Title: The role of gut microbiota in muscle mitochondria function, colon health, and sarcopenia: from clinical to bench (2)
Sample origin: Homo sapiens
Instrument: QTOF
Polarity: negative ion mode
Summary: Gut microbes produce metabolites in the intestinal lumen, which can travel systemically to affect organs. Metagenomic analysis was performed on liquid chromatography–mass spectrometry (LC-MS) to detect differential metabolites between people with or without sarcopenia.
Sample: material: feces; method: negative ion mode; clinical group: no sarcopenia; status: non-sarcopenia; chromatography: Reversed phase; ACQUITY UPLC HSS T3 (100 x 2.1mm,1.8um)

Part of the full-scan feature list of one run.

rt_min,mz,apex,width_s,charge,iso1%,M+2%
7.03,358.117,4.5e2,2,-,-,-
7.04,239.165,1.3e3,3,-,-,-
7.04,279.158,1.0e3,3,-,-,-
7.04,382.040,6.4e2,3,-,-,-
7.04,655.312,3.7e2,2,-,-,-
7.04,320.170,3.6e2,2,-,-,-
7.04,493.314,2.4e2,2,-,-,-
7.05,360.192,4.1e2,5,-,-,-
7.05,157.088,2.8e2,3,-,-,-
7.06,269.175,3.8e2,3,-,-,-
7.06,498.288,3.1e2,2,-,-,-
7.06,410.230,1.0e3,6,-,-,-
7.06,423.274,3.0e2,6,-,-,-
7.07,391.284,8.2e2,4,-,-,-
7.07,407.279,5.9e2,3,-,-,-
7.07,515.303,4.0e2,14,-,-,-
7.07,499.915,3.0e2,3,-,-,-
7.08,449.326,1.1e3,3,-,-,-
7.08,451.305,5.7e2,3,-,-,-
7.08,485.304,5.2e2,2,-,-,-
7.08,512.324,4.3e2,4,-,-,-
7.08,509.309,3.6e2,7,-,-,-
7.09,621.326,4.6e2,2,-,-,-
7.10,520.908,4.2e2,58,-,-,-
7.10,197.930,2.6e2,6,-,-,-
7.11,393.276,5.4e2,68,-,-,-
7.12,629.306,1.1e3,3,1,43,51
7.12,493.314,4.0e2,36,-,-,-
7.12,615.314,3.6e2,5,-,-,-
7.12,317.149,3.1e2,4,-,-,-
7.13,511.362,5.9e2,11,-,-,-
7.13,487.316,5.1e2,6,-,-,-
7.13,327.216,4.0e2,2,-,-,-
7.13,495.368,3.7e2,2,-,-,-
7.13,539.357,3.1e2,8,-,-,-
7.13,623.306,2.7e2,6,-,-,-
7.13,255.159,2.5e2,11,-,-,-
7.14,486.316,9.2e2,5,-,-,-
7.15,155.865,1.2e3,8,-,-,-
7.15,448.305,5.7e2,3,-,-,-
7.15,531.298,5.2e2,14,-,-,-
7.15,417.264,4.3e2,2,-,-,-
7.15,658.339,3.6e2,2,-,-,-
7.15,224.826,3.5e2,20,-,-,-
7.16,595.344,9.8e2,4,-,-,-
7.16,511.325,6.3e2,8,-,-,-
7.16,410.230,5.8e2,3,-,-,-
7.16,652.296,1.2e3,4,1,41,-
7.16,613.298,1.1e3,4,-,-,-
7.16,356.170,7.4e2,4,-,-,-
7.16,689.284,6.5e2,4,-,-,-
7.16,407.172,5.5e2,11,-,-,-
7.16,691.242,4.8e2,2,-,-,-
7.16,625.278,4.4e2,3,-,-,-
7.17,676.293,6.2e2,4,-,-,-
7.17,671.290,6.0e2,4,-,-,-
7.17,135.895,4.3e2,11,-,-,-
7.17,692.256,3.7e2,3,-,-,-
7.18,621.327,4.2e2,2,-,-,-
7.21,565.282,5.2e2,6,-,-,-
7.21,467.299,2.9e2,8,-,-,-
7.21,552.108,8.6e2,3,-,-,-
7.21,223.134,5.4e2,2,-,-,-
7.21,449.290,4.3e2,4,-,-,-
7.22,779.544,1.3e3,2,1,56,-
7.22,550.109,1.0e3,3,-,-,-
7.22,471.272,8.3e2,3,-,-,-
7.22,474.246,7.3e2,2,-,-,-
7.22,485.256,6.2e2,3,-,-,-
7.22,257.175,5.2e2,8,-,-,-
7.22,447.227,5.0e2,2,-,-,-
7.22,571.179,4.3e2,2,-,-,-
7.22,509.309,3.2e2,7,-,-,-
7.23,425.245,1.0e3,3,-,-,-
7.23,364.938,3.3e2,22,-,-,-
7.24,529.866,2.8e2,16,-,-,-
7.25,407.279,8.8e2,3,-,-,-
7.25,197.963,3.5e2,13,-,-,-
7.25,315.126,2.8e2,7,-,-,-
7.25,981.016,2.7e2,2,-,-,-
7.26,101.002,3.5e2,19,-,-,-
7.27,270.974,3.8e2,27,-,-,-
7.27,406.040,3.0e2,4,-,-,-
7.28,197.906,1.3e3,12,-,-,-
7.28,482.286,4.2e2,2,-,-,-
7.28,143.991,3.2e2,14,-,-,-
7.29,210.949,1.2e3,12,-,-,-
7.29,305.176,4.7e2,3,-,-,-
7.29,194.956,3.5e2,11,-,-,-
7.29,203.832,3.1e2,4,-,-,-
7.29,157.089,2.7e2,6,-,-,-
7.30,119.947,4.4e2,26,-,-,-
7.30,650.865,2.6e2,4,-,-,-
7.31,449.290,4.8e2,3,-,-,-
7.31,199.902,6.0e2,10,-,-,-
7.31,209.903,5.0e2,4,-,-,-
7.32,170.887,9.1e2,18,-,-,-
7.32,535.272,4.3e2,7,-,-,-
7.32,223.840,4.2e2,11,-,-,-
7.32,311.223,2.7e2,3,-,-,-
7.33,222.829,3.4e2,7,-,-,-
7.33,297.167,3.3e2,5,-,-,-
7.34,406.039,3.1e2,3,-,-,-
7.35,211.946,1.3e3,11,-,-,-
7.35,192.958,1.1e3,14,-,-,-
7.35,581.277,8.8e2,4,1,32,-
7.35,191.858,3.7e2,13,-,-,-
7.35,217.850,3.1e2,3,-,-,-
7.36,189.861,3.4e2,17,-,-,-
7.36,634.887,2.9e2,2,-,-,-
7.36,768.860,2.9e2,8,-,-,-
7.37,197.931,3.0e2,2,-,-,-
7.38,315.252,6.6e2,3,-,-,-
7.38,211.000,4.1e2,13,-,-,-
7.38,441.284,2.9e2,3,-,-,-
7.38,206.975,2.9e2,6,-,-,-
7.39,269.081,5.4e2,2,-,-,-
7.39,509.309,3.5e2,3,-,-,-
7.40,448.246,5.7e2,3,-,-,-
7.40,243.790,4.4e2,20,-,-,-
7.41,465.319,1.3e3,4,1,25,-
7.41,447.310,8.6e2,4,-,-,-
7.41,551.302,3.2e2,3,-,-,-
7.41,143.991,4.2e2,5,-,-,-
7.41,145.865,4.1e2,44,-,-,-
7.44,554.345,7.1e2,3,-,-,-
7.44,983.990,3.9e2,78,-,-,-
7.44,193.816,3.4e2,16,-,-,-
7.45,553.128,4.2e2,3,-,-,-
7.45,555.125,3.9e2,3,-,-,-
7.45,552.247,3.6e2,3,-,-,-
7.45,450.245,2.8e2,2,-,-,-
7.46,511.232,6.1e2,4,-,-,-
7.46,805.556,5.0e2,3,-,-,-
7.46,549.273,4.0e2,3,-,-,-
7.46,474.292,3.9e2,2,-,-,-
7.46,512.271,3.5e2,6,-,-,-
7.46,515.303,2.8e2,2,-,-,-
7.46,487.271,7.2e2,5,-,-,-
7.46,451.241,6.3e2,3,-,-,-
7.46,555.222,4.6e2,3,-,-,-
7.46,381.171,3.2e2,3,-,-,-
7.50,364.937,3.3e2,14,-,-,-
7.50,171.103,3.1e2,8,-,-,-
7.51,211.000,4.3e2,31,-,-,-
7.51,981.015,2.4e2,3,-,-,-
7.52,553.318,1.1e3,5,-,-,-
7.52,205.014,8.8e2,3,-,-,-
7.53,436.160,5.9e2,3,-,-,-
7.53,528.203,3.6e2,3,-,-,-
7.54,473.287,1.2e3,5,-,-,-
7.54,518.147,5.3e2,3,-,-,-
7.54,539.244,4.7e2,9,-,-,-
7.54,549.273,4.6e2,4,-,-,-
7.54,621.470,3.0e2,2,-,-,-
7.55,449.243,1.3e3,4,1,30,40
7.55,805.557,1.1e3,3,1,51,-
7.55,516.148,9.0e2,3,-,-,-
7.55,495.331,7.0e2,10,-,-,-
7.55,573.194,6.1e2,4,-,-,-
7.55,132.900,4.7e2,2,-,-,-
7.55,552.247,4.6e2,3,-,-,-
7.55,884.518,2.9e2,2,-,-,-
7.55,556.119,6.0e2,5,-,-,-
7.55,555.222,5.4e2,3,-,-,-
7.55,211.133,3.2e2,3,-,-,-
7.56,766.534,6.8e2,2,-,-,-
7.56,474.290,3.8e2,4,-,-,-
7.56,515.302,3.3e2,3,-,-,-
7.57,513.286,4.5e2,21,-,-,-
7.57,436.246,3.5e2,5,-,-,-
7.58,434.265,1.1e3,3,-,-,-
7.58,488.237,9.6e2,3,-,-,-
7.58,499.329,4.3e2,2,-,-,-
7.59,436.336,1.1e3,4,-,-,-
7.59,521.250,4.1e2,2,-,-,-
7.60,173.013,3.8e2,4,-,-,-
7.60,511.272,1.1e3,5,1,35,-
7.60,195.139,4.8e2,3,-,-,-
7.60,634.888,3.5e2,28,-,-,-
7.60,270.974,3.2e2,4,-,-,-
7.60,171.103,3.2e2,4,-,-,-
7.60,551.302,2.9e2,5,-,-,-
7.61,417.321,3.5e2,4,-,-,-
7.62,189.861,3.0e2,7,-,-,-
7.63,524.170,5.9e2,3,-,-,-
7.63,279.766,4.0e2,4,-,-,-
7.63,512.277,3.4e2,7,-,-,-
7.64,471.271,8.9e2,5,-,-,-
7.64,178.834,4.6e2,11,-,-,-
7.64,222.830,3.6e2,5,-,-,-
7.64,573.175,2.9e2,2,-,-,-
7.65,227.202,9.9e2,3,-,-,-
7.65,485.256,9.6e2,4,1,31,-
7.65,135.895,9.6e2,7,-,-,-
7.65,509.221,9.5e2,3,-,-,-
7.65,241.793,8.9e2,43,-,-,-
7.65,801.526,8.8e2,3,1,59,-
7.65,552.106,7.3e2,4,-,-,-
7.65,571.179,6.5e2,4,-,-,-
7.65,137.892,4.0e2,3,-,-,-
7.65,526.187,3.6e2,3,-,-,-
7.65,447.227,1.2e3,4,-,-,-
7.65,550.109,9.2e2,4,-,-,-
7.65,176.837,5.1e2,38,-,-,-
7.65,132.900,4.2e2,4,-,-,-
7.65,553.206,3.8e2,3,-,-,-
7.66,550.233,4.1e2,4,-,-,-
7.66,547.257,4.1e2,3,-,-,-
7.66,197.962,4.1e2,22,-,-,-
7.66,277.770,3.9e2,4,-,-,-
7.66,537.229,2.9e2,3,-,-,-
7.66,770.861,2.6e2,4,-,-,-
7.67,586.297,5.8e2,2,-,-,-
7.68,537.297,6.8e2,4,-,-,-
7.68,564.316,6.1e2,3,-,-,-
7.68,471.241,5.0e2,10,-,-,-
7.70,487.341,9.0e2,5,-,-,-
7.71,319.203,8.3e2,3,-,-,-
7.72,451.170,4.4e2,2,-,-,-
7.72,427.259,3.9e2,3,-,-,-
7.72,451.304,2.6e2,3,-,-,-
7.73,313.237,1.2e3,4,-,-,-
7.73,449.173,1.0e3,3,-,-,-
7.73,194.928,4.2e2,16,-,-,-
7.73,194.956,3.3e2,4,-,-,-
7.75,169.159,7.0e2,39,-,-,-
7.75,260.945,3.3e2,4,-,-,-
7.75,437.340,1.1e3,4,1,32,-
7.75,499.330,8.1e2,4,1,49,-
7.76,474.261,7.3e2,3,-,-,-
7.76,102.924,3.1e2,4,-,-,-
7.77,449.324,6.3e2,3,-,-,-
7.77,509.256,3.6e2,5,-,-,-
7.78,240.924,2.5e2,6,-,-,-
7.79,493.356,9.9e2,4,1,49,-
7.79,483.287,7.3e2,6,-,-,-
7.79,510.306,5.6e2,4,-,-,-
7.79,483.241,3.4e2,3,-,-,-
7.80,423.229,7.0e2,3,-,-,-
7.80,143.991,3.6e2,18,-,-,-
7.80,197.963,3.4e2,8,-,-,-
7.80,241.217,7.1e2,5,-,-,-
7.80,523.238,4.7e2,5,-,-,-
7.80,270.974,3.8e2,16,-,-,-
7.81,538.186,3.2e2,2,-,-,-
7.82,497.293,6.8e2,11,-,-,-
7.83,178.834,3.2e2,7,-,-,-
7.84,313.238,1.2e3,4,-,-,-
7.84,408.251,7.7e2,4,-,-,-
7.85,279.767,3.3e2,11,-,-,-
7.85,191.857,3.2e2,9,-,-,-
7.85,243.790,5.1e2,36,-,-,-
7.86,230.183,5.9e2,21,-,-,-
7.86,427.246,3.0e2,2,-,-,-
7.87,210.949,1.1e3,17,-,-,-
7.87,425.245,7.7e2,3,-,-,-
7.87,350.235,4.0e2,2,-,-,-
7.87,277.769,3.7e2,22,-,-,-
7.88,417.263,5.6e2,3,-,-,-
7.88,171.104,3.5e2,9,-,-,-
7.88,201.905,3.4e2,5,-,-,-
7.89,119.947,4.6e2,16,-,-,-
7.89,222.830,3.1e2,10,-,-,-
7.89,182.930,3.0e2,11,-,-,-
7.90,227.165,1.3e3,36,-,-,-
7.90,211.946,1.2e3,16,-,-,-
7.91,427.178,5.3e2,4,-,-,-
7.91,484.301,3.6e2,2,-,-,-
7.92,240.924,3.3e2,6,-,-,-
7.92,770.859,2.4e2,3,-,-,-
7.94,408.251,4.5e2,2,-,-,-
7.95,189.861,3.3e2,14,-,-,-
7.95,455.315,5.9e2,3,-,-,-
7.95,469.225,3.8e2,3,-,-,-
7.96,515.302,1.0e3,6,-,-,-
7.98,201.025,7.4e2,36,-,-,-
7.98,558.210,3.8e2,6,-,-,-
7.98,602.199,3.4e2,6,-,-,-
7.99,496.219,7.0e2,6,-,-,-
7.99,536.228,6.9e2,5,-,-,-
7.99,520.263,6.0e2,6,-,-,-
7.99,899.512,4.5e2,3,-,-,-
8.00,270.973,2.9e2,4,-,-,-
8.00,391.284,1.3e3,3,-,-,-
8.00,427.261,4.2e2,2,-,-,-
8.01,451.305,1.1e3,3,1,35,-
8.01,197.765,3.7e2,7,-,-,-
8.04,240.924,3.0e2,12,-,-,-
8.05,249.149,4.8e2,3,-,-,-
8.05,216.856,2.9e2,4,-,-,-
8.06,487.342,1.3e3,3,1,37,-
8.06,525.315,2.9e2,2,-,-,-
8.07,481.351,4.9e2,3,-,-,-
8.07,178.834,3.7e2,19,-,-,-
8.08,211.946,1.0e3,5,-,-,-
8.09,279.767,3.4e2,3,-,-,-
8.09,191.857,2.7e2,5,-,-,-
8.09,465.301,2.7e2,4,-,-,-
8.09,770.860,2.9e2,3,-,-,-
8.10,495.367,3.5e2,2,-,-,-
8.11,451.305,4.9e2,3,-,-,-
8.12,499.307,5.9e2,16,-,-,-
8.12,284.931,3.4e2,25,-,-,-
8.12,270.974,3.0e2,3,-,-,-
8.14,101.002,5.1e2,35,-,-,-
8.14,558.210,4.5e2,3,-,-,-
8.14,578.177,3.9e2,4,-,-,-
8.14,102.924,3.1e2,15,-,-,-
8.14,500.913,2.7e2,7,-,-,-
8.14,315.253,1.1e3,3,-,-,-
8.14,496.219,7.3e2,4,-,-,-
8.14,199.902,6.2e2,34,-,-,-
8.14,196.038,2.9e2,3,-,-,-
8.15,899.511,8.2e2,3,-,-,-
8.15,520.263,7.0e2,3,-,-,-
8.15,536.229,6.9e2,4,-,-,-
8.15,241.181,6.7e2,36,-,-,-
8.15,439.150,4.5e2,3,-,-,-
8.15,602.198,4.2e2,3,-,-,-
8.15,211.000,3.3e2,11,-,-,-
8.16,501.256,4.2e2,3,-,-,-
8.16,160.935,3.8e2,20,-,-,-
8.18,955.968,5.0e2,358,-,-,-
8.18,770.861,3.3e2,4,-,-,-
8.18,255.197,2.7e2,9,-,-,-
8.19,247.892,4.0e2,24,-,-,-
8.19,279.766,3.4e2,6,-,-,-
8.21,183.175,5.3e2,32,-,-,-
8.21,119.948,4.6e2,3,-,-,-
8.21,450.262,3.0e2,2,-,-,-
8.22,257.212,3.6e2,5,-,-,-
8.22,465.303,3.2e2,9,-,-,-
8.23,277.770,3.9e2,4,-,-,-
8.23,199.170,3.9e2,10,-,-,-
8.23,201.905,3.2e2,11,-,-,-
8.24,176.837,3.3e2,3,-,-,-
8.24,609.344,2.6e2,2,-,-,-
8.25,473.287,6.6e2,2,-,-,-
8.26,357.170,6.1e2,3,-,-,-
8.26,531.200,5.4e2,4,-,-,-
8.26,511.233,5.2e2,4,-,-,-
8.26,555.222,4.3e2,4,-,-,-
8.27,884.516,4.0e2,4,-,-,-
8.27,505.276,3.5e2,3,-,-,-
8.28,518.146,3.5e2,4,-,-,-
8.29,552.125,1.3e3,4,1,26,84
8.29,575.190,4.5e2,3,-,-,-
8.29,216.853,4.2e2,5,-,-,-
8.29,172.884,6.1e2,53,-,-,-
8.29,821.529,5.4e2,2,-,-,-
8.29,145.865,4.4e2,50,-,-,-
8.29,539.244,4.0e2,2,-,-,-
8.29,60.988,2.9e2,6,-,-,-
8.30,218.876,1.0e3,4,-,-,-
8.30,573.194,8.9e2,4,-,-,-
8.30,516.148,6.7e2,4,-,-,-
8.30,556.119,4.5e2,3,-,-,-
8.31,422.266,6.1e2,3,-,-,-
8.31,477.319,2.6e2,4,-,-,-
8.32,850.608,6.5e2,3,-,-,-
8.32,851.613,6.4e2,2,-,-,-
8.34,435.329,1.1e3,4,-,-,-
8.34,895.659,9.7e2,3,1,85,45
8.34,534.266,8.9e2,3,-,-,-
8.34,171.139,8.2e2,5,-,-,-
8.34,498.325,6.6e2,3,-,-,-
8.34,597.177,5.8e2,2,-,-,-
8.34,535.266,5.4e2,3,-,-,-
8.34,535.307,4.1e2,4,-,-,-
8.35,534.303,7.1e2,4,-,-,-
8.35,494.293,6.3e2,4,-,-,-
8.35,503.259,4.1e2,3,-,-,-
8.35,556.283,2.8e2,2,-,-,-
8.36,315.253,6.8e2,3,-,-,-
8.36,599.175,4.4e2,3,-,-,-
8.36,378.247,4.3e2,2,-,-,-
8.37,518.337,5.4e2,3,-,-,-
8.37,183.175,4.0e2,10,-,-,-
8.38,201.802,5.0e2,23,-,-,-
8.38,576.252,4.2e2,4,-,-,-
8.38,495.298,3.6e2,4,-,-,-
8.40,244.199,4.1e2,15,-,-,-
8.40,523.361,4.0e2,16,-,-,-
8.40,495.368,2.6e2,3,-,-,-
8.41,609.344,7.4e2,5,-,-,-
8.42,770.860,3.8e2,34,-,-,-
8.42,143.869,3.8e2,7,-,-,-
8.42,145.864,3.1e2,3,-,-,-
8.43,257.819,6.0e2,19,-,-,-
8.43,476.273,5.8e2,4,-,-,-
8.43,255.821,5.7e2,16,-,-,-
8.44,114.949,2.9e2,4,-,-,-
8.44,464.276,5.9e2,4,-,-,-
8.44,211.000,3.5e2,24,-,-,-
8.44,216.853,3.2e2,7,-,-,-
8.46,455.315,1.2e3,3,1,30,-
8.46,185.118,3.0e2,3,-,-,-
8.48,361.214,6.7e2,3,-,-,-
8.48,422.265,4.2e2,3,-,-,-
